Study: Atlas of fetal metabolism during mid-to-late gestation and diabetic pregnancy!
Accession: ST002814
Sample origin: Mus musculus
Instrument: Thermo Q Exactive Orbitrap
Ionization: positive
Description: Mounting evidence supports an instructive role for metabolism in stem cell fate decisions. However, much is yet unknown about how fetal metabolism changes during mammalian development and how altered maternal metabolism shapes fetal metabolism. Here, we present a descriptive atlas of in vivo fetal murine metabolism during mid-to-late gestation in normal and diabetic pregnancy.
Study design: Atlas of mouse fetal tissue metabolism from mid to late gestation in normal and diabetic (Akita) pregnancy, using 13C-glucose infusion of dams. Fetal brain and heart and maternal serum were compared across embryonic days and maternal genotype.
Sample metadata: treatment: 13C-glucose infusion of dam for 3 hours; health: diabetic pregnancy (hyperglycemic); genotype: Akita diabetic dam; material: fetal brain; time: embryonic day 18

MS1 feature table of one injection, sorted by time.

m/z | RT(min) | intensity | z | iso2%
101.071 | 17.15 | 7.0e3 | - | -
232.040 | 17.21 | 3.5e4 | - | -
153.958 | 17.21 | 2.4e4 | - | -
792.637 | 17.21 | 1.2e4 | - | -
351.098 | 17.21 | 9.6e3 | - | -
784.649 | 17.21 | 9.5e3 | - | -
249.948 | 17.21 | 9.1e3 | - | -
250.006 | 17.21 | 8.8e3 | - | -
139.978 | 17.21 | 8.7e3 | - | -
633.716 | 17.21 | 8.7e3 | - | -
591.725 | 17.21 | 8.2e3 | - | -
250.064 | 17.21 | 7.8e3 | - | -
89.069 | 17.26 | 7.0e3 | - | -
250.093 | 17.32 | 8.6e3 | - | -
812.670 | 17.32 | 4.9e3 | - | -
712.715 | 17.39 | 7.1e3 | - | -
250.040 | 17.39 | 5.9e3 | - | -
306.858 | 17.44 | 7.7e3 | - | -
630.732 | 17.44 | 6.2e3 | - | -
122.006 | 17.44 | 5.7e3 | - | -
248.170 | 17.44 | 4.9e3 | - | -
212.073 | 17.56 | 8.6e3 | - | -
117.139 | 17.56 | 5.6e3 | - | -
536.668 | 17.68 | 8.5e3 | - | -
838.611 | 17.68 | 6.8e3 | - | -
740.654 | 17.68 | 6.7e3 | - | -
112.051 | 17.68 | 4.3e3 | - | -
336.810 | 17.73 | 1.8e4 | - | -
418.755 | 17.73 | 1.0e4 | - | -
402.781 | 17.73 | 7.3e3 | - | -
776.611 | 17.73 | 7.0e3 | - | -
456.721 | 17.73 | 6.4e3 | - | -
280.844 | 17.73 | 6.1e3 | - | -
376.802 | 17.73 | 5.8e3 | - | -
177.054 | 17.73 | 4.7e3 | - | -
300.201 | 17.73 | 4.3e3 | - | -
172.919 | 17.79 | 3.0e4 | - | -
234.865 | 17.79 | 2.9e4 | - | -
254.864 | 17.79 | 2.3e4 | - | -
290.832 | 17.79 | 2.0e4 | - | -
332.788 | 17.79 | 1.8e4 | - | -
372.777 | 17.79 | 1.5e4 | - | -
454.724 | 17.79 | 1.3e4 | - | -
236.863 | 17.79 | 1.2e4 | - | -
520.693 | 17.79 | 1.2e4 | - | -
216.909 | 17.79 | 1.2e4 | - | -
292.830 | 17.79 | 8.9e3 | - | -
198.898 | 17.79 | 7.4e3 | - | -
387.963 | 17.79 | 6.2e3 | - | -
440.746 | 17.79 | 6.1e3 | - | -
374.775 | 17.79 | 6.1e3 | - | -
256.862 | 17.79 | 5.5e3 | - | -
658.606 | 17.79 | 4.9e3 | - | -
200.164 | 17.79 | 4.4e3 | - | -
250.843 | 17.85 | 3.1e4 | - | -
356.803 | 17.85 | 1.8e4 | - | -
438.749 | 17.85 | 1.4e4 | - | -
320.836 | 17.85 | 1.4e4 | - | -
212.852 | 17.85 | 1.0e4 | - | -
358.801 | 17.85 | 9.0e3 | - | -
504.719 | 17.85 | 7.6e3 | - | -
235.903 | 17.85 | 7.3e3 | - | -
252.841 | 17.85 | 7.0e3 | - | -
522.692 | 17.85 | 5.5e3 | - | -
334.787 | 17.85 | 5.5e3 | - | -
228.885 | 17.85 | 4.5e3 | - | -
398.813 | 17.85 | 4.3e3 | - | -
414.788 | 17.85 | 4.3e3 | - | -
212.177 | 17.90 | 4.2e4 | - | -
152.920 | 17.90 | 4.0e4 | 1 | 24
194.877 | 17.90 | 3.5e4 | - | -
274.858 | 17.90 | 2.4e4 | - | -
174.896 | 17.90 | 1.1e4 | - | -
422.775 | 17.90 | 1.0e4 | - | -
332.841 | 17.90 | 9.9e3 | - | -
410.818 | 17.90 | 9.9e3 | - | -
250.896 | 17.90 | 8.7e3 | - | -
282.880 | 17.90 | 6.3e3 | - | -
294.885 | 17.90 | 6.2e3 | - | -
212.912 | 17.90 | 5.8e3 | - | -
198.123 | 17.90 | 5.4e3 | - | -
371.988 | 17.90 | 4.7e3 | - | -
218.891 | 17.96 | 4.3e4 | 1 | 32
238.891 | 17.96 | 1.8e4 | - | -
316.815 | 17.96 | 1.7e4 | - | -
276.856 | 17.96 | 8.5e3 | - | -
328.873 | 17.96 | 7.5e3 | - | -
316.867 | 17.96 | 6.7e3 | - | -
138.981 | 17.96 | 4.8e3 | - | -
338.876 | 17.96 | 4.3e3 | - | -
215.969 | 17.96 | 4.2e3 | - | -
142.026 | 18.02 | 2.8e4 | - | -
234.870 | 18.02 | 2.7e4 | - | -
156.945 | 18.02 | 2.1e4 | - | -
258.884 | 18.02 | 2.0e4 | - | -
300.841 | 18.02 | 1.4e4 | - | -
211.957 | 18.02 | 1.3e4 | - | -
394.845 | 18.02 | 1.1e4 | - | -
196.878 | 18.02 | 8.8e3 | - | -
200.935 | 18.02 | 7.7e3 | - | -
372.863 | 18.02 | 7.3e3 | - | -
212.941 | 18.02 | 6.9e3 | - | -
406.800 | 18.02 | 6.2e3 | - | -
228.006 | 18.02 | 5.8e3 | - | -
350.847 | 18.02 | 5.6e3 | - | -
231.947 | 18.02 | 3.9e3 | - | -
182.949 | 18.02 | 3.7e3 | - | -
209.069 | 18.08 | 5.8e4 | 1 | 7
136.946 | 18.08 | 2.9e4 | - | -
289.933 | 18.08 | 1.5e4 | - | -
234.922 | 18.08 | 1.1e4 | - | -
222.917 | 18.08 | 1.0e4 | - | -
235.957 | 18.08 | 9.2e3 | - | -
290.917 | 18.08 | 8.5e3 | - | -
244.925 | 18.08 | 7.1e3 | - | -
454.812 | 18.08 | 5.7e3 | - | -
266.907 | 18.08 | 5.5e3 | - | -
322.902 | 18.08 | 5.2e3 | - | -
212.069 | 18.08 | 5.2e3 | - | -
164.128 | 18.08 | 4.8e3 | - | -
214.935 | 18.08 | 4.0e3 | - | -
228.910 | 18.08 | 3.7e3 | - | -
177.086 | 18.08 | 3.7e3 | - | -
184.920 | 18.14 | 5.1e4 | - | -
202.918 | 18.14 | 3.7e4 | 1 | 24
178.903 | 18.14 | 3.2e4 | - | -
219.929 | 18.14 | 1.6e4 | - | -
242.910 | 18.14 | 1.5e4 | - | -
356.889 | 18.14 | 1.3e4 | - | -
158.922 | 18.14 | 1.2e4 | - | -
312.899 | 18.14 | 1.1e4 | - | -
250.891 | 18.14 | 1.0e4 | - | -
434.867 | 18.14 | 8.2e3 | - | -
180.904 | 18.14 | 8.1e3 | - | -
378.873 | 18.14 | 7.3e3 | - | -
218.042 | 18.14 | 7.2e3 | - | -
313.933 | 18.14 | 5.9e3 | - | -
152.924 | 18.14 | 5.9e3 | - | -
278.912 | 18.14 | 5.5e3 | - | -
198.007 | 18.14 | 5.2e3 | - | -
218.895 | 18.20 | 3.1e4 | - | -
284.867 | 18.20 | 1.1e4 | - | -
390.876 | 18.20 | 8.8e3 | - | -
212.114 | 18.20 | 7.8e3 | - | -
308.881 | 18.20 | 6.3e3 | - | -
312.891 | 18.20 | 6.1e3 | - | -
138.944 | 18.20 | 5.2e3 | - | -
400.881 | 18.20 | 4.8e3 | - | -
438.838 | 18.26 | 8.1e3 | - | -
367.911 | 18.26 | 7.0e3 | - | -
276.886 | 18.26 | 5.2e3 | - | -
212.136 | 18.32 | 1.1e4 | - | -
234.917 | 18.32 | 6.4e3 | - | -
100.040 | 18.32 | 4.7e3 | - | -
151.086 | 18.32 | 3.8e3 | - | -
212.055 | 18.38 | 9.1e3 | - | -
129.066 | 18.38 | 5.0e3 | - | -
168.946 | 18.44 | 3.6e4 | - | -
140.971 | 18.44 | 2.4e4 | - | -
188.941 | 18.44 | 7.1e3 | - | -
308.090 | 18.44 | 6.8e3 | - | -
286.201 | 18.44 | 4.7e3 | - | -
103.087 | 18.44 | 4.4e3 | - | -
216.123 | 18.44 | 4.3e3 | - | -
128.953 | 18.49 | 7.9e4 | - | -
142.948 | 18.49 | 1.8e4 | - | -
126.053 | 18.49 | 6.1e3 | - | -
156.990 | 18.49 | 5.2e3 | - | -
212.176 | 18.55 | 6.0e4 | - | -
212.124 | 18.55 | 1.5e4 | - | -
104.099 | 18.55 | 5.1e3 | - | -
99.056 | 18.55 | 4.8e3 | - | -
172.169 | 18.55 | 4.2e3 | - | -
118.082 | 18.55 | 3.8e3 | - | -
271.226 | 18.55 | 3.5e3 | - | -
212.061 | 18.61 | 4.6e4 | - | -
268.893 | 18.61 | 1.1e4 | - | -
164.930 | 18.61 | 1.0e4 | - | -
206.943 | 18.61 | 6.9e3 | - | -
118.073 | 18.61 | 6.1e3 | - | -
128.107 | 18.61 | 6.1e3 | - | -
235.117 | 18.61 | 5.9e3 | - | -
292.907 | 18.61 | 5.5e3 | - | -
296.051 | 18.61 | 5.5e3 | - | -
161.999 | 18.61 | 5.0e3 | - | -
250.933 | 18.61 | 4.8e3 | - | -
342.169 | 18.61 | 4.8e3 | - | -
135.080 | 18.61 | 4.6e3 | - | -
232.118 | 18.61 | 3.8e3 | - | -
226.936 | 18.67 | 1.7e4 | - | -
212.118 | 18.73 | 7.3e3 | - | -
144.043 | 18.73 | 6.4e3 | - | -
447.346 | 18.79 | 3.6e3 | - | -
186.944 | 18.85 | 4.6e4 | 1 | -
297.959 | 18.85 | 2.7e4 | - | -
218.948 | 18.85 | 1.7e4 | - | -
184.961 | 18.85 | 7.6e3 | - | -
362.897 | 18.85 | 7.5e3 | - | -
138.066 | 18.85 | 3.6e3 | - | -
422.863 | 18.91 | 7.6e3 | - | -
299.956 | 18.91 | 4.7e3 | - | -
143.039 | 18.97 | 1.4e5 | - | -
296.925 | 18.97 | 2.1e4 | - | -
206.102 | 18.97 | 4.5e3 | - | -
203.955 | 19.03 | 3.1e4 | - | -
262.938 | 19.03 | 6.8e3 | - | -
235.977 | 19.03 | 4.9e3 | - | -
171.120 | 19.03 | 4.3e3 | - | -
216.159 | 19.03 | 3.9e3 | - | -
180.102 | 19.03 | 3.9e3 | - | -
156.138 | 19.03 | 3.1e3 | - | -
212.131 | 19.08 | 4.0e4 | - | -
202.921 | 19.08 | 3.7e4 | - | -
300.922 | 19.08 | 1.2e4 | - | -
171.089 | 19.08 | 4.8e3 | - | -
171.054 | 19.08 | 4.4e3 | - | -
405.199 | 19.08 | 4.3e3 | - | -
104.043 | 19.08 | 4.1e3 | - | -
279.093 | 19.08 | 3.8e3 | - | -
212.050 | 19.14 | 8.3e3 | - | -
212.114 | 19.14 | 7.6e3 | - | -
406.887 | 19.14 | 7.0e3 | - | -
306.928 | 19.14 | 6.6e3 | - | -
161.050 | 19.14 | 4.8e3 | - | -
206.139 | 19.20 | 4.0e3 | - | -
352.937 | 19.20 | 3.7e3 | - | -
437.898 | 19.26 | 6.2e3 | - | -
223.954 | 19.26 | 5.8e3 | - | -
201.973 | 19.26 | 4.8e3 | - | -
103.087 | 19.26 | 4.2e3 | - | -
160.108 | 19.26 | 3.8e3 | - | -
359.921 | 19.32 | 9.0e3 | - | -
286.201 | 19.32 | 3.6e3 | - | -
384.904 | 19.38 | 7.1e3 | - | -
180.964 | 19.38 | 5.2e3 | - | -
300.201 | 19.38 | 4.3e3 | - | -
215.076 | 19.38 | 4.1e3 | - | -
271.226 | 19.38 | 3.4e3 | - | -
212.011 | 19.44 | 5.0e4 | - | -
212.127 | 19.44 | 4.8e4 | - | -
340.915 | 19.44 | 1.7e4 | - | -
118.100 | 19.44 | 6.0e3 | - | -
225.123 | 19.44 | 4.0e3 | - | -
220.925 | 19.44 | 3.8e3 | - | -
277.973 | 19.44 | 3.6e3 | - | -
88.058 | 19.44 | 3.4e3 | - | -
212.174 | 19.49 | 4.9e4 | - | -
104.082 | 19.49 | 3.7e3 | - | -
116.107 | 19.49 | 3.6e3 | - | -
164.128 | 19.55 | 4.1e3 | - | -
117.091 | 19.55 | 3.7e3 | - | -
150.027 | 19.55 | 3.4e3 | - | -
143.070 | 19.67 | 4.1e3 | - | -
189.123 | 19.67 | 4.1e3 | - | -
146.925 | 19.67 | 3.8e3 | - | -
80.025 | 19.67 | 3.6e3 | - | -
172.169 | 19.67 | 3.2e3 | - | -
219.982 | 19.73 | 3.4e4 | - | -
76.040 | 19.73 | 2.3e4 | - | -
163.033 | 19.73 | 1.8e4 | - | -
228.950 | 19.73 | 9.5e3 | - | -
217.950 | 19.73 | 6.6e3 | - | -
280.983 | 19.73 | 6.1e3 | - | -
250.933 | 19.73 | 4.2e3 | - | -
104.043 | 19.73 | 4.1e3 | - | -
212.137 | 19.79 | 1.4e4 | - | -
174.149 | 19.79 | 4.4e3 | - | -
161.092 | 19.79 | 4.4e3 | - | -
397.906 | 19.79 | 3.9e3 | - | -
243.137 | 19.91 | 3.6e3 | - | -
127.075 | 19.91 | 3.3e3 | - | -
139.075 | 19.97 | 3.7e3 | - | -
275.956 | 20.03 | 4.6e3 | - | -
212.178 | 20.14 | 5.3e4 | - | -
118.121 | 20.14 | 6.3e3 | - | -
84.045 | 20.14 | 4.2e3 | - | -
227.062 | 20.14 | 4.0e3 | - | -
84.081 | 20.14 | 4.0e3 | - | -
112.051 | 20.14 | 3.8e3 | - | -
212.133 | 20.20 | 8.0e3 | - | -
278.927 | 20.20 | 4.4e3 | - | -
175.108 | 20.20 | 3.6e3 | - | -
268.103 | 20.20 | 3.2e3 | - | -
178.968 | 20.26 | 1.4e4 | - | -
259.962 | 20.26 | 7.3e3 | - | -
185.153 | 20.26 | 4.3e3 | - | -
212.014 | 20.32 | 5.3e4 | 1 | -
167.147 | 20.32 | 3.5e3 | - | -
212.070 | 20.38 | 8.6e3 | - | -
122.970 | 20.38 | 5.6e3 | - | -
120.024 | 20.44 | 1.5e4 | - | -
321.912 | 20.44 | 5.9e3 | - | -
204.159 | 20.44 | 4.0e3 | - | -
133.097 | 20.50 | 1.9e4 | - | -
258.928 | 20.50 | 5.9e3 | - | -
347.981 | 20.50 | 5.3e3 | - | -
174.149 | 20.50 | 4.8e3 | - | -
207.073 | 20.50 | 4.3e3 | - | -
160.108 | 20.50 | 3.9e3 | - | -
101.060 | 20.50 | 3.2e3 | - | -
89.108 | 20.55 | 1.6e5 | 1 | -
198.001 | 20.55 | 3.5e4 | - | -
180.044 | 20.55 | 3.1e4 | - | -
274.993 | 20.55 | 2.8e4 | - | -
142.005 | 20.55 | 2.1e4 | - | -
274.943 | 20.55 | 1.6e4 | - | -
437.924 | 20.55 | 8.8e3 | - | -
240.048 | 20.55 | 6.8e3 | - | -
217.007 | 20.55 | 6.2e3 | - | -
360.901 | 20.55 | 5.2e3 | - | -
143.011 | 20.55 | 4.2e3 | - | -
117.139 | 20.55 | 4.0e3 | - | -
232.118 | 20.55 | 3.7e3 | - | -
212.127 | 20.61 | 5.4e4 | - | -
195.983 | 20.61 | 3.6e4 | - | -
212.066 | 20.61 | 1.6e4 | - | -
269.004 | 20.61 | 1.6e4 | - | -
102.013 | 20.61 | 7.3e3 | - | -
392.286 | 20.61 | 4.8e3 | - | -
538.838 | 20.61 | 4.7e3 | - | -
184.133 | 20.61 | 4.5e3 | - | -
161.999 | 20.61 | 3.8e3 | - | -
214.939 | 20.61 | 3.5e3 | - | -
72.081 | 20.67 | 3.8e4 | - | -
263.960 | 20.67 | 7.1e3 | - | -
199.014 | 20.67 | 5.4e3 | - | -
152.070 | 20.67 | 3.7e3 | - | -
212.062 | 20.73 | 5.3e4 | - | -
199.996 | 20.73 | 2.4e4 | - | -
233.967 | 20.73 | 1.9e4 | - | -
180.003 | 20.73 | 8.7e3 | - | -
171.088 | 20.73 | 5.1e3 | - | -
300.194 | 20.73 | 4.6e3 | - | -
216.123 | 20.73 | 4.2e3 | - | -
212.051 | 20.79 | 1.3e4 | - | -
254.063 | 20.79 | 3.6e3 | - | -
308.999 | 20.79 | 3.6e3 | - | -
159.101 | 20.79 | 3.5e3 | - | -
274.959 | 20.84 | 6.9e3 | - | -
335.906 | 20.84 | 6.5e3 | - | -
212.120 | 20.84 | 5.2e3 | - | -
212.176 | 20.90 | 5.9e4 | - | -
198.962 | 20.90 | 8.5e3 | - | -
257.967 | 20.90 | 6.2e3 | - | -
225.123 | 20.90 | 4.3e3 | - | -
156.003 | 20.96 | 1.3e4 | - | -
212.115 | 20.96 | 1.0e4 | - | -
212.053 | 21.02 | 1.2e4 | - | -
203.006 | 21.02 | 9.1e3 | - | -
220.177 | 21.02 | 3.9e3 | - | -
212.011 | 21.07 | 5.1e4 | - | -
212.129 | 21.07 | 4.9e4 | - | -
250.994 | 21.07 | 4.2e4 | - | -
447.346 | 21.07 | 3.6e3 | - | -
186.036 | 21.07 | 3.5e3 | - | -
281.970 | 21.13 | 7.6e3 | - | -
218.984 | 21.13 | 7.0e3 | - | -
125.038 | 21.19 | 1.5e4 | - | -
277.957 | 21.19 | 1.4e4 | - | -
308.217 | 21.19 | 8.0e3 | - | -
277.970 | 21.19 | 4.9e3 | - | -
240.170 | 21.19 | 4.6e3 | - | -
419.891 | 21.19 | 4.4e3 | - | -
139.075 | 21.19 | 3.9e3 | - | -
119.040 | 21.25 | 1.2e5 | - | -
273.959 | 21.25 | 5.6e4 | - | -
162.070 | 21.25 | 1.2e4 | - | -
325.960 | 21.25 | 1.0e4 | - | -
174.013 | 21.25 | 8.7e3 | - | -
294.025 | 21.25 | 7.9e3 | - | -
396.910 | 21.25 | 7.0e3 | - | -
341.937 | 21.25 | 6.5e3 | - | -
223.980 | 21.25 | 5.3e3 | - | -
251.993 | 21.25 | 5.0e3 | - | -
171.053 | 21.25 | 4.5e3 | - | -
289.958 | 21.25 | 3.5e3 | - | -
177.086 | 21.25 | 3.2e3 | - | -
139.018 | 21.30 | 1.6e5 | - | -
197.017 | 21.30 | 9.1e4 | - | -
251.978 | 21.30 | 2.5e4 | - | -
188.175 | 21.30 | 2.2e4 | - | -
145.019 | 21.30 | 1.9e4 | - | -
163.029 | 21.30 | 1.9e4 | - | -
212.081 | 21.30 | 1.5e4 | - | -
157.028 | 21.30 | 1.4e4 | - | -
245.019 | 21.30 | 1.1e4 | - | -
198.016 | 21.30 | 5.3e3 | - | -
415.915 | 21.30 | 4.8e3 | - | -
183.027 | 21.30 | 4.5e3 | - | -
397.906 | 21.30 | 4.5e3 | - | -
313.954 | 21.30 | 4.4e3 | - | -
288.195 | 21.30 | 4.2e3 | - | -
117.091 | 21.30 | 3.9e3 | - | -
103.087 | 21.30 | 3.5e3 | - | -
212.139 | 21.36 | 1.2e4 | - | -
375.924 | 21.36 | 7.7e3 | - | -
176.128 | 21.36 | 3.6e3 | - | -
352.937 | 21.36 | 3.5e3 | - | -
271.090 | 21.42 | 4.5e3 | - | -
216.048 | 21.47 | 1.3e4 | - | -
